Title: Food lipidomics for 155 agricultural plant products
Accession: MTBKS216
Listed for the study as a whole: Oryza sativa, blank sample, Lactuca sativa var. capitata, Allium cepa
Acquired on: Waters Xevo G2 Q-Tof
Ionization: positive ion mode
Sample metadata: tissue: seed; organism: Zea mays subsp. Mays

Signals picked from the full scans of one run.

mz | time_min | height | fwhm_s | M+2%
747.5835 | 4.65 | 8.6e2 | 12 | -
205.0818 | 4.65 | 6.4e2 | 14 | -
229.1476 | 4.65 | 6.1e2 | 19 | -
279.1601 | 4.68 | 1.9e3 | 24 | -
251.1826 | 4.68 | 1.2e3 | 14 | -
255.1605 | 4.68 | 9.9e2 | 32 | -
392.2893 | 4.71 | 1.9e3 | 27 | -
188.9606 | 4.71 | 1.3e3 | 12 | -
139.0787 | 4.71 | 8.4e2 | 8 | -
428.3888 | 4.71 | 8.1e2 | 17 | -
157.0858 | 4.71 | 6.3e2 | 10 | -
228.2021 | 4.75 | 1.7e3 | 12 | -
211.1345 | 4.75 | 1.3e3 | 57 | -
318.1864 | 4.75 | 7.7e2 | 16 | -
103.1125 | 4.75 | 7.1e2 | 10 | -
257.1414 | 4.75 | 6.4e2 | 34 | -
269.2503 | 4.75 | 6.1e2 | 15 | -
169.0869 | 4.79 | 1.7e3 | 118 | -
123.0831 | 4.79 | 1.0e3 | 26 | -
260.1511 | 4.79 | 9.8e2 | 25 | -
197.1158 | 4.79 | 8.2e2 | 17 | -
167.1073 | 4.79 | 6.8e2 | 24 | -
185.0801 | 4.79 | 6.2e2 | 20 | -
280.1596 | 4.79 | 5.8e2 | 15 | -
596.5295 | 4.82 | 1.5e3 | 12 | -
171.1523 | 4.82 | 8.1e2 | 24 | -
755.6234 | 4.82 | 6.7e2 | 15 | -
613.4782 | 4.85 | 1.8e3 | 6 | -
816.5762 | 4.88 | 1.8e3 | 22 | -
399.3412 | 4.88 | 1.2e3 | 19 | -
244.1504 | 4.88 | 8.2e2 | 7 | -
205.0857 | 4.88 | 6.9e2 | 10 | -
144.9823 | 4.88 | 6.7e2 | 42 | -
129.1032 | 4.91 | 1.2e3 | 66 | -
946.7642 | 4.91 | 9.1e2 | 11 | -
267.1593 | 4.91 | 6.8e2 | 15 | -
157.0892 | 4.91 | 5.5e2 | 18 | -
211.0957 | 4.91 | 5.5e2 | 23 | -
190.9595 | 4.94 | 1.4e3 | 38 | -
151.1021 | 4.94 | 7.7e2 | 14 | -
427.3766 | 4.97 | 1.4e3 | 42 | -
211.1312 | 4.97 | 1.0e3 | 17 | -
165.0932 | 5.01 | 5.5e2 | 8 | -
638.5615 | 5.04 | 1.4e3 | 14 | -
663.5651 | 5.04 | 1.1e3 | 7 | -
706.5783 | 5.04 | 1.1e3 | 10 | -
309.2271 | 5.04 | 7.7e2 | 8 | -
251.1863 | 5.08 | 1.3e3 | 43 | -
610.1817 | 5.08 | 8.6e2 | 7 | -
195.1383 | 5.08 | 5.6e2 | 13 | -
383.3678 | 5.11 | 2.0e3 | 7 | -
153.0915 | 5.11 | 6.8e2 | 16 | -
262.1664 | 5.11 | 6.3e2 | 45 | -
393.2916 | 5.11 | 5.4e2 | 14 | -
409.3863 | 5.13 | 1.5e3 | 4 | -
780.6178 | 5.13 | 9.5e2 | 9 | -
790.6173 | 5.13 | 6.4e2 | 5 | -
111.0819 | 5.13 | 6.0e2 | 30 | -
420.3214 | 5.14 | 1.4e3 | 36 | -
780.6453 | 5.14 | 1.4e3 | 7 | -
928.7603 | 5.14 | 1.1e3 | 4 | -
427.3828 | 5.14 | 1.0e3 | 9 | -
253.1814 | 5.14 | 6.2e2 | 15 | -
691.5049 | 5.15 | 1.3e3 | 22 | -
188.9577 | 5.15 | 1.2e3 | 32 | -
155.1070 | 5.15 | 1.1e3 | 12 | -
201.1124 | 5.15 | 8.7e2 | 11 | -
195.1223 | 5.15 | 7.1e2 | 13 | -
267.1462 | 5.15 | 6.8e2 | 15 | -
288.1760 | 5.15 | 6.7e2 | 11 | -
280.1634 | 5.15 | 6.2e2 | 8 | -
209.1174 | 5.15 | 5.8e2 | 11 | -
837.6070 | 5.16 | 9.5e2 | 4 | -
761.6040 | 5.16 | 9.2e2 | 12 | -
623.5511 | 5.16 | 8.6e2 | 3 | -
213.1145 | 5.16 | 8.6e2 | 15 | -
167.1069 | 5.16 | 8.0e2 | 16 | -
171.1035 | 5.16 | 6.6e2 | 30 | -
179.1036 | 5.16 | 6.0e2 | 10 | -
185.1210 | 5.16 | 6.0e2 | 15 | -
840.6470 | 5.16 | 5.6e2 | 3 | -
183.1022 | 5.18 | 1.4e3 | 46 | -
716.5268 | 5.18 | 1.3e3 | 18 | -
384.3618 | 5.18 | 7.5e2 | 9 | -
591.4412 | 5.18 | 6.1e2 | 2 | -
205.0869 | 5.19 | 7.0e2 | 16 | -
763.6348 | 5.22 | 2.0e3 | 6 | -
695.5958 | 5.22 | 1.8e3 | 8 | -
788.6143 | 5.22 | 1.7e3 | 16 | -
762.6042 | 5.22 | 1.2e3 | 12 | -
966.7070 | 5.22 | 1.0e3 | 6 | -
444.4051 | 5.22 | 7.7e2 | 34 | -
726.6301 | 5.25 | 2.1e3 | 8 | -
845.6211 | 5.25 | 7.1e2 | 10 | -
255.1652 | 5.25 | 6.1e2 | 17 | -
397.3826 | 5.28 | 1.6e3 | 14 | -
167.1113 | 5.28 | 5.6e2 | 21 | -
169.1261 | 5.28 | 5.6e2 | 19 | -
752.6367 | 5.32 | 2.0e3 | 10 | -
665.5931 | 5.32 | 1.3e3 | 8 | -
